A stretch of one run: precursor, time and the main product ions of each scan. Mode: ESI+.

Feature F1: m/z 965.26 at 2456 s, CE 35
774.38[511]; 804.24[763]; 805.38[636]; 883.72[548]; 904.11[425]; 905.73[741]; 919.81[460]; 922.02[382]; 925.93[770]; 930.01[609]; 932.61[354]; 941.79[600]; 948.71[836]; 949.52[1000]

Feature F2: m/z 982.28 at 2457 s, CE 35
599.18[247]; 762.63[250]; 791.32[891]; 805.63[433]; 862.57[402]; 868.03[318]; 915.82[936]; 921.02[417]; 935.89[477]; 948.34[402]; 965.25[856]; 967.50[799]; 969.56[650]; 971.03[1000]

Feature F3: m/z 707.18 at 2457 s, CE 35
324.06[320]; 487.77[112]; 514.78[323]; 515.86[1000]; 545.54[200]; 561.88[114]; 616.29[136]; 617.54[118]; 626.64[299]; 642.65[137]; 672.14[103]; 675.12[117]; 689.28[161]; 690.23[535]

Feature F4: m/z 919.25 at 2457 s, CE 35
303.06[875]; 304.05[516]; 305.14[145]; 447.77[11]; 465.09[206]; 466.01[192]; 467.04[73]; 612.00[17]; 613.17[15]; 628.07[17]; 757.21[319]; 758.13[1000]; 759.09[785]; 902.19[18]

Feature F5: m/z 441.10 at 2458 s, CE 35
223.59[104]; 224.20[176]; 231.08[137]; 268.28[404]; 294.37[65]; 354.92[68]; 385.74[96]; 394.56[333]; 397.57[146]; 398.98[94]; 405.30[106]; 422.40[688]; 423.34[1000]; 424.48[223]

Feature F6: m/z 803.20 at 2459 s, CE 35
267.93[101]; 275.00[109]; 291.19[83]; 520.91[88]; 564.25[93]; 575.38[169]; 621.08[158]; 622.88[229]; 640.74[340]; 693.43[88]; 757.08[153]; 770.62[105]; 784.23[228]; 785.30[1000]

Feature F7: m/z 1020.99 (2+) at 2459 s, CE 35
889.92[375]; 938.52[149]; 947.39[182]; 975.88[129]; 980.47[201]; 991.11[1000]; 996.70[633]; 1000.45[881]; 1001.57[248]; 1003.48[678]; 1005.80[124]; 1007.72[901]; 1008.50[302]; 1794.44[274]

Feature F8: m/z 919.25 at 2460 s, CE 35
303.07[782]; 304.07[409]; 305.06[96]; 465.06[174]; 466.06[191]; 467.11[51]; 612.16[16]; 613.28[19]; 627.29[22]; 628.09[20]; 757.19[326]; 758.13[1000]; 759.17[521]; 902.26[21]

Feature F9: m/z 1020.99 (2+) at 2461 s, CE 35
650.09[205]; 676.90[191]; 777.98[261]; 789.92[199]; 810.05[402]; 838.65[355]; 858.19[521]; 887.25[361]; 889.94[965]; 968.56[377]; 990.85[490]; 998.67[443]; 1003.04[1000]; 1007.49[680]

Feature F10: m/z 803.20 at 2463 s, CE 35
347.06[134]; 349.08[228]; 451.31[135]; 474.11[195]; 559.95[201]; 611.29[121]; 616.24[111]; 622.32[210]; 623.11[139]; 640.47[324]; 649.34[192]; 699.49[291]; 784.94[1000]; 785.60[312]

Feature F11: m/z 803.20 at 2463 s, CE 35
275.69[351]; 485.31[502]; 523.15[493]; 612.14[643]; 641.50[580]; 659.41[347]; 674.00[374]; 713.69[521]; 752.16[474]; 762.98[389]; 766.50[732]; 772.22[636]; 785.88[1000]; 786.73[871]

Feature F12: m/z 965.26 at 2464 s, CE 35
303.42[377]; 531.06[304]; 550.08[462]; 656.41[430]; 695.42[361]; 697.47[469]; 698.82[355]; 713.60[348]; 771.13[400]; 803.22[1000]; 840.99[460]; 855.88[438]; 929.45[386]; 953.22[635]

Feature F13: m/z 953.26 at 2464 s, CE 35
291.06[146]; 303.07[57]; 337.09[799]; 468.87[52]; 499.29[167]; 585.44[89]; 620.16[48]; 661.12[109]; 760.87[50]; 790.26[473]; 791.20[1000]; 822.14[40]; 899.75[39]; 935.38[52]

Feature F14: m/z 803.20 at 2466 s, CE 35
302.82[269]; 441.13[145]; 455.54[183]; 535.22[158]; 541.22[215]; 623.63[177]; 629.21[253]; 640.20[332]; 743.23[236]; 748.89[145]; 759.46[144]; 784.66[667]; 785.47[1000]; 786.39[237]

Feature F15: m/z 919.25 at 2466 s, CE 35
303.02[705]; 465.11[236]; 611.22[13]; 627.07[20]; 757.10[1000]

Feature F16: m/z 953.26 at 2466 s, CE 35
291.22[85]; 319.12[34]; 337.08[989]; 351.34[23]; 481.01[34]; 499.20[140]; 539.23[46]; 661.17[24]; 771.38[31]; 790.46[165]; 791.16[1000]; 907.40[54]; 908.56[62]; 920.39[19]

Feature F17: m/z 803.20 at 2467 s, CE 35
472.60[377]; 496.82[307]; 551.71[346]; 568.16[375]; 613.93[226]; 641.87[666]; 692.10[298]; 752.33[676]; 755.38[490]; 757.43[229]; 760.53[256]; 785.11[514]; 786.15[1000]; 787.31[582]

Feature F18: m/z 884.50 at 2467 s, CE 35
866.54[1000]

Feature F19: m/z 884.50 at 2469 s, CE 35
866.44[1000]; 867.42[42]

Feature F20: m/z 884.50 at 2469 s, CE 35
866.53[1000]; 867.47[377]

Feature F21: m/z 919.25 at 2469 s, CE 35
303.03[694]; 465.04[224]; 611.04[11]; 627.21[21]; 757.05[1000]

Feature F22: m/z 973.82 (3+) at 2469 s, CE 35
358.25[345]; 520.08[750]; 724.28[239]; 812.26[1000]; 827.23[168]; 867.39[154]; 948.18[195]; 1011.86[120]; 1038.05[613]; 1103.94[414]; 1132.07[134]; 1166.90[338]; 1211.89[148]; 1229.94[164]

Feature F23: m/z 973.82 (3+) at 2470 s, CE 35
527.99[93]; 657.20[98]; 711.70[113]; 713.37[378]; 714.37[184]; 811.40[111]; 812.12[168]; 826.48[113]; 1038.48[1000]; 1047.57[306]; 1086.23[149]; 1088.83[109]; 1095.50[185]; 1104.24[829]

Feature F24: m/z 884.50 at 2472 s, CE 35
866.61[1000]

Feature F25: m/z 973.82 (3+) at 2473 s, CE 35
357.92[530]; 713.39[584]; 811.58[1000]; 826.75[318]; 946.73[483]; 959.41[318]; 1011.84[347]; 1037.84[536]; 1085.76[460]; 1095.67[407]; 1104.14[866]; 1157.08[419]; 1236.74[489]; 1279.10[531]

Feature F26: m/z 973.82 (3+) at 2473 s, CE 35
713.40[553]; 714.40[183]; 826.68[296]; 827.39[103]; 897.78[126]; 1037.98[320]; 1038.77[317]; 1047.28[216]; 1048.08[195]; 1085.85[187]; 1095.00[167]; 1095.83[68]; 1104.11[1000]; 1104.91[105]

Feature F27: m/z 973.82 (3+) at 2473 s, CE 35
516.05[226]; 519.24[196]; 601.37[270]; 725.35[256]; 778.55[603]; 782.37[372]; 789.36[300]; 791.88[183]; 824.67[198]; 914.53[125]; 956.58[1000]; 1123.44[139]; 1201.44[373]

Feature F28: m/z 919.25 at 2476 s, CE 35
303.01[696]; 465.12[244]; 611.15[29]; 627.06[22]; 757.05[1000]

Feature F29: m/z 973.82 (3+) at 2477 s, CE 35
296.11[195]; 358.08[431]; 467.45[202]; 570.34[306]; 713.55[318]; 740.38[1000]; 810.90[224]; 938.26[336]; 957.59[195]; 1037.99[182]; 1047.43[356]; 1085.74[180]; 1103.95[217]; 1261.20[399]

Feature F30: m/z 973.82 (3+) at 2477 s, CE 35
713.35[507]; 714.42[186]; 826.89[237]; 845.11[106]; 1038.34[618]; 1047.58[315]; 1086.05[218]; 1089.12[182]; 1095.09[420]; 1103.51[146]; 1104.14[1000]; 1188.11[101]; 1362.44[111]; 1497.87[116]

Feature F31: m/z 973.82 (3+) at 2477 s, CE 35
406.85[355]; 502.31[525]; 517.97[260]; 519.39[810]; 596.49[361]; 631.49[528]; 684.37[836]; 729.81[214]; 744.95[243]; 781.33[329]; 782.34[736]; 810.29[305]; 928.32[371]; 956.26[1000]

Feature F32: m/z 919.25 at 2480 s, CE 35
303.05[773]; 304.13[113]; 465.10[250]; 466.06[50]; 611.15[21]; 627.14[24]; 757.08[1000]; 758.18[312]; 901.25[11]

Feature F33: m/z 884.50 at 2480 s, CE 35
867.47[891]; 868.53[1000]

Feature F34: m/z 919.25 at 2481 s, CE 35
303.06[701]; 304.07[373]; 305.12[56]; 465.03[167]; 466.10[189]; 467.13[38]; 610.97[15]; 612.14[21]; 627.14[13]; 628.09[27]; 757.30[329]; 758.13[1000]; 759.17[320]; 902.14[16]

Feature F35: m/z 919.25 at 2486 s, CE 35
303.07[825]; 304.15[110]; 447.22[17]; 465.05[264]; 466.15[49]; 611.11[28]; 627.05[30]; 757.08[1000]; 758.13[338]

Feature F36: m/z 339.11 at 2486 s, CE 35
118.91[29]; 146.89[1000]

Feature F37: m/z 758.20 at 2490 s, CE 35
257.04[16]; 303.03[1000]; 304.04[117]; 465.06[120]; 466.04[23]; 611.07[11]

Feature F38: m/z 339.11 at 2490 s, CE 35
118.98[26]; 146.91[1000]

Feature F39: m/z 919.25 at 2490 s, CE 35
303.05[900]; 304.02[188]; 447.07[12]; 465.12[308]; 466.04[52]; 611.05[38]; 627.03[26]; 757.09[1000]; 758.10[567]; 902.23[13]

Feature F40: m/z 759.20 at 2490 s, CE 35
229.00[11]; 256.99[17]; 303.05[1000]; 304.05[720]; 305.08[151]; 465.07[103]; 466.07[113]; 467.03[30]; 596.02[13]; 612.16[12]

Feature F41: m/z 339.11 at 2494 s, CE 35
118.95[29]; 146.91[1000]

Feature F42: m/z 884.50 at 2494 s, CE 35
866.53[1000]

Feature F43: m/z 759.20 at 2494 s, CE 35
257.15[16]; 258.04[12]; 302.99[1000]; 304.04[732]; 305.12[161]; 465.07[86]; 466.00[123]; 467.14[41]; 612.12[15]

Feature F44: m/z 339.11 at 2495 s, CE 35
146.89[773]; 147.99[1000]; 241.11[18]; 243.54[27]; 255.04[22]; 259.13[15]; 280.85[14]; 284.77[26]; 299.05[26]; 305.12[15]; 321.09[38]; 322.17[128]; 323.17[46]; 339.25[19]

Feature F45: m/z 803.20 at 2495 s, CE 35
474.19[1000]; 494.87[191]; 529.41[284]; 611.59[168]; 640.45[487]; 645.16[163]; 666.48[166]; 710.39[306]; 721.76[305]; 758.76[236]; 765.42[173]; 784.41[424]; 785.53[456]; 793.90[268]

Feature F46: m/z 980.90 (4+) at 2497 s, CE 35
944.78[353]; 947.56[455]; 951.65[1000]; 961.53[339]; 965.30[391]; 966.02[658]; 970.02[603]; 1176.14[346]; 1176.94[585]; 1219.75[344]; 1246.56[460]; 1262.32[390]; 1264.58[441]; 1270.29[911]

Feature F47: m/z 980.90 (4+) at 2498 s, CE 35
944.74[551]; 947.01[566]; 951.41[625]; 952.12[454]; 961.26[553]; 965.44[675]; 966.30[696]; 970.12[874]; 1176.22[689]; 1177.01[617]; 1246.93[496]; 1264.52[492]; 1270.04[520]; 1270.82[1000]

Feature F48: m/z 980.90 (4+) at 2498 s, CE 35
940.40[487]; 944.37[601]; 947.17[587]; 951.59[791]; 961.30[407]; 966.00[778]; 969.83[778]; 1176.69[952]; 1219.19[583]; 1240.57[487]; 1246.61[1000]; 1262.39[517]; 1269.96[411]; 1270.62[431]

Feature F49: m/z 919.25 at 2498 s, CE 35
303.03[711]; 449.18[12]; 465.12[252]; 611.09[40]; 627.11[18]; 757.08[1000]

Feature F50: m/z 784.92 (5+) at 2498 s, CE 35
770.81[114]; 772.71[315]; 776.08[101]; 924.98[115]; 935.36[121]; 941.63[110]; 944.35[92]; 945.19[97]; 948.27[396]; 949.03[340]; 952.44[208]; 953.14[1000]; 955.06[89]; 959.62[331]

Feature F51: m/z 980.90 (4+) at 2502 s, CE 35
944.60[456]; 947.09[707]; 951.74[719]; 952.89[334]; 959.25[322]; 965.75[1000]; 970.17[508]; 1176.51[724]; 1213.48[310]; 1219.17[540]; 1246.50[616]; 1247.21[338]; 1269.96[436]; 1270.65[627]

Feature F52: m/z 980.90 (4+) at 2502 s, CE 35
944.61[451]; 947.27[353]; 951.54[844]; 952.70[339]; 965.75[952]; 967.71[334]; 969.80[407]; 1176.59[1000]; 1219.14[465]; 1240.56[288]; 1246.89[397]; 1262.34[351]; 1264.72[297]; 1270.28[899]

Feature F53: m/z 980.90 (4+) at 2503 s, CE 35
944.74[348]; 946.85[402]; 951.16[361]; 951.80[450]; 952.78[362]; 965.79[1000]; 969.98[778]; 1176.32[383]; 1176.93[517]; 1219.10[423]; 1246.24[346]; 1247.19[484]; 1270.14[553]; 1271.04[390]

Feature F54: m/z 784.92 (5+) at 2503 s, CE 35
770.68[89]; 772.69[285]; 920.51[92]; 924.80[100]; 935.10[88]; 944.55[152]; 945.75[118]; 947.84[134]; 948.76[535]; 951.79[144]; 953.08[1000]; 955.40[99]; 959.11[98]; 959.81[183]

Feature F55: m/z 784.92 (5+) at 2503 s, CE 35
762.97[100]; 770.95[129]; 772.75[413]; 776.09[160]; 925.12[160]; 935.35[142]; 944.61[115]; 948.61[467]; 949.30[209]; 951.77[128]; 953.21[1000]; 955.21[105]; 959.48[310]; 960.24[100]

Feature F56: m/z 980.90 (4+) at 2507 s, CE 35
944.59[427]; 946.99[507]; 951.92[1000]; 965.66[977]; 967.93[370]; 969.96[771]; 1176.28[417]; 1177.02[827]; 1219.00[348]; 1219.75[491]; 1246.72[675]; 1264.71[388]; 1270.27[723]; 1270.97[459]

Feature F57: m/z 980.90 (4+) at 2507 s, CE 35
944.42[372]; 947.30[582]; 951.22[332]; 951.99[1000]; 955.43[344]; 963.56[483]; 965.56[829]; 966.32[427]; 970.13[786]; 1176.38[870]; 1219.54[536]; 1246.85[591]; 1262.61[436]; 1270.40[728]

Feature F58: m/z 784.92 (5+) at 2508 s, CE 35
769.09[150]; 770.67[212]; 772.85[558]; 774.20[139]; 776.04[204]; 920.54[167]; 924.89[264]; 935.10[317]; 944.78[232]; 948.88[887]; 952.69[1000]; 953.32[942]; 955.16[157]; 959.63[484]

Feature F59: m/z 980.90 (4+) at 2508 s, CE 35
940.14[390]; 947.01[762]; 948.43[420]; 951.50[1000]; 952.63[407]; 965.70[966]; 970.20[590]; 1176.22[934]; 1176.86[435]; 1218.98[444]; 1246.40[711]; 1264.42[803]; 1269.96[589]; 1270.67[644]

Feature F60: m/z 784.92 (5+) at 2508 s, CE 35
770.79[223]; 772.19[157]; 772.87[675]; 920.78[192]; 925.18[151]; 935.29[249]; 939.07[172]; 944.26[167]; 948.21[373]; 948.97[827]; 952.76[800]; 953.42[1000]; 955.16[211]; 959.43[345]

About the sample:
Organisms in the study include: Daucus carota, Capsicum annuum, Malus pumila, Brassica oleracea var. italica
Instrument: LTQ-FT (Thermo Fisher Scientific)
This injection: organism: Solanum melongena; tissue: fruit; isolate: KDRI2022_SE62_KP006
Title: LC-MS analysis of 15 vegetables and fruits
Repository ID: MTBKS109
